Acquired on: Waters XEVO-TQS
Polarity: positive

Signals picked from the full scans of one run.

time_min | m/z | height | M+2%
0.36 | 120.361 | 3.3e7 | -
0.36 | 131.504 | 1.6e7 | -
0.39 | 123.435 | 1.3e8 | -
0.39 | 121.642 | 1.3e8 | -
0.39 | 122.474 | 1.3e8 | -
0.39 | 122.410 | 1.3e8 | -
0.39 | 121.514 | 7.5e7 | -
0.39 | 132.016 | 6.3e7 | -
0.39 | 132.208 | 6.1e7 | -
0.39 | 131.888 | 5.9e7 | -
0.39 | 132.144 | 5.8e7 | -
0.39 | 132.080 | 5.8e7 | -
0.39 | 131.952 | 5.5e7 | -
0.39 | 132.273 | 5.5e7 | -
0.39 | 131.824 | 5.0e7 | -
0.39 | 131.696 | 4.9e7 | -
0.39 | 131.760 | 4.6e7 | -
0.39 | 136.499 | 4.6e7 | -
0.39 | 131.632 | 3.9e7 | -
0.39 | 312.913 | 3.7e7 | -
0.39 | 313.233 | 3.5e7 | -
0.39 | 131.568 | 3.2e7 | -
0.39 | 158.016 | 2.8e7 | -
0.39 | 312.721 | 2.7e7 | -
0.39 | 158.336 | 2.3e7 | -
0.39 | 138.036 | 1.5e7 | -
0.39 | 136.307 | 1.5e7 | -
0.39 | 136.115 | 1.3e7 | -
0.39 | 96.154 | 1.2e7 | -
0.39 | 137.652 | 1.2e7 | -
0.39 | 230.056 | 9.2e6 | -
0.39 | 132.849 | 8.3e6 | -
0.42 | 136.947 | 1.1e8 | -
0.42 | 123.499 | 1.1e8 | -
0.42 | 136.883 | 1.1e8 | -
0.42 | 137.011 | 1.1e8 | -
0.42 | 137.075 | 1.1e8 | -
0.42 | 137.204 | 1.0e8 | -
0.42 | 137.139 | 1.0e8 | -
0.42 | 136.819 | 1.0e8 | -
0.42 | 137.268 | 1.0e8 | -
0.42 | 137.332 | 9.5e7 | -
0.42 | 136.755 | 9.4e7 | -
0.42 | 136.691 | 8.9e7 | -
0.42 | 136.627 | 8.6e7 | -
0.42 | 137.396 | 8.5e7 | -
0.42 | 118.568 | 8.2e7 | -
0.42 | 136.563 | 6.9e7 | -
0.42 | 137.460 | 5.5e7 | -
0.42 | 132.401 | 4.8e7 | -
0.42 | 117.415 | 3.8e7 | -
0.42 | 137.524 | 3.4e7 | -
0.42 | 313.105 | 3.4e7 | -
0.42 | 312.977 | 3.4e7 | -
0.42 | 313.041 | 3.3e7 | -
0.42 | 132.465 | 3.2e7 | -
0.42 | 312.785 | 3.0e7 | -
0.42 | 121.450 | 3.0e7 | -
0.42 | 312.849 | 2.8e7 | -
0.42 | 313.425 | 2.8e7 | -
0.42 | 117.351 | 2.7e7 | -
0.42 | 148.346 | 2.7e7 | -
0.42 | 120.425 | 2.5e7 | -
0.42 | 313.489 | 2.5e7 | -
0.42 | 119.465 | 2.5e7 | -
0.42 | 313.361 | 2.4e7 | -
0.42 | 312.657 | 2.3e7 | -
0.42 | 136.435 | 2.3e7 | -
0.42 | 313.553 | 2.1e7 | -
0.42 | 117.287 | 2.0e7 | -
0.42 | 132.529 | 2.0e7 | -
0.42 | 312.593 | 2.0e7 | -
0.42 | 79.887 | 1.9e7 | -
0.42 | 80.207 | 1.8e7 | -
0.42 | 120.489 | 1.8e7 | -
0.42 | 80.271 | 1.8e7 | -
0.42 | 136.371 | 1.8e7 | -
0.42 | 117.095 | 1.5e7 | -
0.42 | 136.179 | 1.5e7 | -
0.42 | 137.972 | 1.4e7 | -
0.42 | 121.258 | 1.4e7 | -
0.42 | 137.908 | 1.3e7 | -
0.42 | 137.716 | 1.2e7 | -
0.42 | 130.415 | 1.2e7 | -
0.42 | 138.356 | 1.2e7 | -
0.42 | 116.070 | 1.2e7 | -
0.42 | 58.240 | 1.1e7 | -
0.42 | 268.668 | 9.6e6 | -
0.42 | 121.194 | 9.0e6 | -
0.46 | 132.337 | 5.8e7 | -
0.46 | 155.775 | 2.7e7 | -
0.46 | 80.143 | 2.1e7 | -
0.46 | 124.460 | 2.1e7 | -
0.46 | 156.479 | 1.9e7 | -
0.46 | 80.335 | 1.6e7 | -
0.46 | 268.540 | 1.5e7 | -
0.46 | 109.923 | 1.3e7 | -
0.46 | 109.859 | 1.3e7 | -
0.46 | 110.115 | 1.3e7 | -
0.46 | 57.984 | 1.3e7 | -
0.46 | 138.164 | 1.2e7 | -
0.46 | 80.399 | 1.1e7 | -
0.46 | 184.463 | 9.8e6 | -
0.49 | 123.563 | 7.0e7 | -
0.49 | 156.415 | 2.4e7 | -
0.49 | 156.351 | 2.2e7 | -
0.49 | 137.588 | 1.7e7 | -
0.49 | 109.987 | 1.3e7 | -
0.49 | 110.179 | 1.3e7 | -
0.49 | 124.524 | 1.3e7 | -
0.49 | 110.051 | 1.2e7 | -
0.49 | 110.371 | 1.0e7 | -
0.49 | 116.775 | 8.0e6 | -
0.49 | 74.251 | 7.4e6 | -
0.53 | 124.396 | 2.8e7 | -
0.53 | 109.795 | 1.1e7 | -
0.53 | 154.174 | 1.1e7 | -
0.53 | 73.995 | 1.0e7 | -
0.53 | 109.730 | 9.8e6 | -
0.53 | 268.860 | 8.8e6 | -
0.53 | 269.116 | 8.7e6 | -
0.53 | 73.931 | 7.9e6 | -
0.53 | 126.061 | 7.1e6 | -
0.56 | 80.079 | 2.1e7 | -
0.56 | 152.957 | 2.1e7 | -
0.56 | 152.893 | 2.1e7 | -
0.56 | 153.341 | 2.0e7 | -
0.56 | 153.085 | 2.0e7 | -
0.56 | 153.277 | 1.9e7 | -
0.56 | 153.021 | 1.7e7 | -
0.56 | 153.405 | 1.7e7 | -
0.56 | 153.213 | 1.7e7 | -
0.56 | 152.637 | 1.7e7 | -
0.56 | 152.701 | 1.6e7 | -
0.56 | 152.573 | 1.4e7 | -
0.63 | 114.149 | 6.0e6 | -
0.66 | 124.011 | 5.4e7 | -
0.66 | 124.075 | 5.3e7 | -
0.66 | 123.883 | 5.2e7 | -
0.66 | 123.947 | 5.1e7 | -
0.66 | 124.139 | 5.0e7 | -
0.66 | 124.204 | 4.8e7 | -
0.66 | 124.332 | 3.7e7 | -
0.66 | 79.951 | 2.5e7 | -
0.66 | 79.759 | 2.2e7 | -
0.66 | 79.823 | 2.1e7 | -
0.66 | 79.631 | 2.0e7 | -
0.66 | 79.695 | 1.8e7 | -
0.66 | 95.962 | 1.6e7 | -
0.66 | 95.898 | 1.5e7 | -
0.66 | 96.026 | 1.5e7 | -
0.66 | 95.834 | 1.3e7 | -
0.66 | 79.567 | 1.3e7 | -
0.66 | 96.218 | 1.3e7 | -
0.66 | 79.503 | 1.3e7 | -
0.66 | 95.705 | 1.2e7 | -
0.66 | 95.770 | 1.2e7 | -
0.66 | 457.102 | 6.1e6 | -
0.66 | 143.543 | 5.0e6 | -
0.70 | 202.649 | 7.0e6 | -
0.73 | 312.529 | 1.1e7 | -
0.76 | 170.183 | 6.1e6 | -
0.76 | 137.780 | 4.4e6 | -
0.80 | 169.927 | 6.3e6 | -
0.80 | 170.375 | 5.3e6 | -
0.83 | 132.529 | 7.8e6 | -
0.83 | 169.863 | 7.4e6 | -
0.83 | 83.922 | 6.9e6 | -
0.83 | 169.991 | 6.9e6 | -
0.83 | 161.218 | 6.0e6 | -
0.83 | 150.011 | 5.4e6 | -
0.83 | 158.464 | 4.7e6 | -
0.83 | 159.105 | 4.4e6 | -
0.83 | 313.681 | 4.2e6 | -
0.87 | 385.329 | 1.4e7 | -
0.87 | 385.137 | 1.4e7 | -
0.87 | 385.201 | 1.3e7 | -
0.87 | 385.009 | 1.3e7 | -
0.87 | 384.945 | 1.3e7 | -
0.87 | 385.073 | 1.3e7 | -
0.87 | 384.881 | 1.2e7 | -
0.87 | 385.393 | 1.2e7 | -
0.87 | 104.543 | 1.2e7 | -
0.87 | 384.689 | 1.1e7 | -
0.87 | 385.521 | 1.1e7 | -
0.87 | 385.265 | 1.1e7 | -
0.87 | 384.817 | 1.1e7 | -
0.87 | 384.753 | 1.0e7 | -
0.87 | 84.050 | 7.0e6 | -
0.87 | 161.410 | 6.8e6 | -
0.87 | 74.315 | 6.8e6 | -
0.87 | 161.346 | 6.7e6 | -
0.87 | 161.282 | 6.6e6 | -
0.87 | 137.588 | 6.1e6 | -
0.87 | 84.242 | 6.1e6 | -
0.87 | 84.114 | 6.1e6 | -
0.87 | 74.379 | 5.7e6 | -
0.87 | 160.642 | 5.4e6 | -
0.87 | 169.799 | 5.1e6 | -
0.87 | 147.450 | 5.0e6 | -
0.87 | 159.041 | 4.8e6 | -
0.87 | 170.439 | 4.8e6 | -
0.90 | 165.893 | 2.3e7 | -
0.90 | 165.829 | 2.1e7 | -
0.90 | 165.957 | 2.1e7 | -
0.90 | 165.764 | 1.9e7 | -
0.90 | 166.341 | 1.9e7 | -
0.90 | 166.405 | 1.8e7 | -
0.90 | 165.636 | 1.8e7 | -
0.90 | 166.469 | 1.5e7 | -
0.90 | 121.386 | 1.4e7 | -
0.90 | 165.572 | 1.2e7 | -
0.90 | 102.238 | 9.3e6 | -
0.90 | 102.430 | 7.3e6 | -
0.90 | 103.390 | 7.2e6 | -
0.90 | 119.401 | 7.1e6 | -
0.90 | 103.262 | 7.0e6 | -
0.90 | 160.898 | 6.9e6 | -
0.90 | 158.400 | 6.2e6 | -
0.90 | 83.730 | 5.8e6 | -
0.90 | 170.247 | 5.7e6 | -
0.90 | 160.770 | 5.3e6 | -
0.90 | 170.311 | 5.2e6 | -
0.90 | 149.947 | 5.2e6 | -
0.93 | 120.361 | 2.9e7 | -
0.93 | 166.213 | 2.4e7 | -
0.93 | 120.425 | 2.3e7 | -
0.93 | 166.149 | 2.3e7 | -
0.93 | 166.085 | 2.2e7 | -
0.93 | 166.021 | 2.0e7 | -
0.93 | 166.277 | 1.8e7 | -
0.93 | 165.700 | 1.8e7 | -
0.93 | 120.489 | 1.5e7 | -
0.93 | 166.533 | 1.2e7 | -
0.93 | 121.322 | 8.9e6 | -
0.93 | 130.543 | 8.3e6 | -
0.93 | 161.090 | 8.0e6 | -
0.93 | 130.479 | 7.5e6 | -
0.93 | 121.258 | 7.4e6 | -
0.93 | 101.853 | 7.4e6 | -
0.93 | 101.917 | 7.2e6 | -
0.93 | 160.834 | 7.1e6 | -
0.93 | 103.454 | 7.0e6 | -
0.93 | 120.553 | 6.9e6 | -
0.93 | 306.830 | 6.6e6 | -
0.93 | 101.789 | 6.5e6 | -
0.93 | 161.026 | 6.1e6 | -
0.93 | 103.326 | 6.0e6 | -
0.93 | 121.194 | 5.8e6 | -
0.93 | 121.130 | 5.4e6 | -
0.93 | 152.637 | 5.2e6 | -
0.93 | 152.509 | 5.1e6 | -
0.93 | 113.125 | 4.8e6 | -
0.93 | 137.908 | 4.5e6 | -
0.97 | 102.046 | 9.2e6 | -
0.97 | 102.366 | 7.5e6 | -
0.97 | 102.174 | 7.4e6 | -
0.97 | 280.578 | 6.4e6 | -
0.97 | 84.370 | 6.4e6 | -
0.97 | 160.706 | 5.9e6 | -
0.97 | 83.794 | 5.5e6 | -
0.97 | 84.306 | 5.3e6 | -
0.97 | 150.075 | 5.2e6 | -
0.97 | 84.434 | 4.2e6 | -
1.00 | 101.725 | 5.9e6 | -
1.04 | 203.866 | 4.6e6 | -
1.04 | 223.845 | 4.4e6 | -
1.07 | 268.091 | 7.0e7 | -
1.07 | 268.028 | 7.0e7 | -
1.07 | 268.284 | 6.8e7 | -
1.07 | 267.963 | 6.6e7 | -
1.07 | 268.220 | 6.4e7 | -
1.07 | 268.540 | 2.5e7 | -
1.07 | 268.604 | 1.7e7 | -
1.07 | 136.051 | 1.3e7 | -
1.07 | 268.668 | 1.2e7 | -
1.07 | 135.795 | 1.1e7 | -
1.07 | 135.859 | 1.1e7 | -
1.07 | 269.180 | 1.1e7 | -
1.07 | 136.371 | 9.6e6 | -
1.07 | 136.307 | 8.1e6 | -
1.07 | 204.250 | 5.3e6 | -
1.07 | 202.649 | 4.8e6 | -
1.07 | 202.713 | 4.8e6 | -
1.07 | 125.805 | 3.0e6 | -
1.10 | 268.156 | 7.8e7 | -
1.10 | 267.899 | 7.1e7 | -
1.10 | 267.771 | 6.7e7 | -
1.10 | 267.835 | 6.5e7 | -
1.10 | 267.707 | 5.9e7 | -
1.10 | 268.348 | 5.7e7 | -
1.10 | 267.643 | 5.5e7 | -
1.10 | 268.412 | 5.0e7 | -
1.10 | 267.579 | 4.6e7 | -
1.10 | 268.476 | 4.0e7 | -
1.10 | 269.244 | 1.0e7 | -
1.14 | 151.932 | 1.8e7 | -
1.14 | 152.060 | 1.8e7 | -
1.14 | 151.996 | 1.7e7 | -
1.14 | 151.868 | 1.7e7 | -
1.14 | 152.124 | 1.7e7 | -
1.14 | 152.253 | 1.6e7 | -
1.14 | 152.189 | 1.6e7 | -
1.14 | 151.676 | 1.4e7 | -
1.14 | 151.804 | 1.4e7 | -
1.14 | 151.740 | 1.3e7 | -
1.14 | 152.317 | 1.2e7 | -
1.14 | 152.381 | 1.0e7 | -
1.14 | 151.612 | 8.6e6 | -
1.14 | 151.548 | 8.2e6 | -
1.14 | 127.982 | 4.8e6 | -
1.14 | 223.717 | 4.6e6 | -
1.14 | 128.046 | 4.1e6 | -
1.14 | 113.893 | 3.6e6 | -
1.17 | 312.849 | 1.3e8 | -
1.17 | 312.913 | 1.3e8 | -
1.17 | 313.169 | 1.3e8 | -
1.17 | 313.233 | 1.3e8 | -
1.17 | 313.297 | 1.3e8 | -
1.17 | 313.361 | 1.2e8 | -
1.17 | 312.785 | 1.2e8 | -
1.17 | 312.721 | 1.2e8 | -
1.17 | 312.657 | 1.1e8 | -
1.17 | 313.425 | 1.0e8 | -
1.17 | 312.593 | 9.1e7 | -
1.17 | 312.529 | 6.9e7 | -
1.17 | 313.489 | 6.5e7 | -
1.17 | 313.553 | 5.4e7 | -
1.17 | 313.617 | 3.8e7 | -
1.17 | 313.681 | 2.9e7 | -
1.17 | 313.745 | 2.3e7 | -
1.17 | 294.792 | 7.0e6 | -
1.17 | 270.973 | 6.1e6 | -
1.17 | 295.113 | 6.0e6 | -
1.17 | 295.241 | 5.4e6 | -
1.17 | 294.985 | 5.4e6 | -
1.17 | 294.857 | 5.2e6 | -
1.17 | 193.941 | 4.0e6 | -
1.21 | 224.357 | 5.2e6 | -
1.24 | 131.056 | 1.5e7 | -
1.24 | 130.992 | 1.4e7 | -
1.24 | 130.864 | 1.4e7 | -
1.24 | 131.184 | 1.2e7 | -
1.24 | 74.123 | 9.8e6 | -
1.24 | 224.229 | 6.4e6 | -
1.24 | 224.165 | 5.9e6 | -
1.24 | 224.101 | 5.4e6 | -
1.24 | 143.031 | 5.1e6 | -
1.24 | 149.051 | 5.0e6 | -
1.24 | 142.711 | 4.6e6 | -
1.24 | 177.035 | 4.1e6 | -
1.27 | 187.985 | 1.6e7 | -
1.27 | 101.982 | 8.4e6 | -
1.27 | 111.075 | 7.7e6 | -
1.27 | 227.175 | 7.3e6 | -
1.27 | 227.110 | 6.0e6 | -
1.27 | 227.046 | 5.8e6 | -
1.27 | 223.973 | 5.8e6 | -
1.27 | 223.781 | 5.7e6 | -
1.27 | 227.431 | 5.6e6 | -
1.27 | 226.790 | 5.6e6 | -
1.27 | 227.367 | 5.5e6 | -
1.27 | 99.676 | 5.3e6 | -
1.27 | 84.882 | 5.0e6 | -
1.27 | 142.647 | 4.8e6 | -
1.27 | 127.918 | 4.8e6 | -
1.27 | 126.253 | 4.8e6 | -
1.27 | 128.174 | 4.7e6 | -
1.27 | 142.903 | 4.7e6 | -
1.27 | 128.238 | 4.5e6 | -
1.27 | 100.445 | 4.3e6 | -
1.27 | 128.430 | 4.3e6 | -
1.27 | 156.927 | 4.0e6 | -
1.27 | 295.497 | 3.9e6 | -
1.27 | 128.366 | 3.7e6 | -
1.27 | 293.512 | 3.6e6 | -
1.27 | 101.277 | 3.1e6 | -
1.31 | 187.921 | 2.4e7 | -
1.31 | 188.113 | 2.2e7 | -
1.31 | 188.241 | 1.9e7 | -
1.31 | 187.857 | 1.9e7 | -
1.31 | 188.369 | 1.9e7 | -
1.31 | 188.049 | 1.9e7 | -
1.31 | 188.177 | 1.9e7 | -
1.31 | 187.793 | 1.8e7 | -
1.31 | 187.729 | 1.7e7 | -
1.31 | 188.305 | 1.7e7 | -
1.31 | 131.248 | 1.4e7 | -
1.31 | 187.665 | 1.3e7 | -
1.31 | 188.433 | 1.3e7 | -
1.31 | 187.601 | 1.2e7 | -
1.31 | 87.060 | 1.1e7 | -
1.31 | 188.497 | 1.1e7 | -
1.31 | 131.312 | 1.1e7 | -
1.31 | 204.827 | 9.8e6 | -
1.31 | 204.955 | 9.8e6 | -
1.31 | 100.060 | 9.7e6 | -
1.31 | 205.147 | 9.0e6 | -
1.31 | 205.211 | 9.0e6 | -
1.31 | 187.537 | 8.8e6 | -
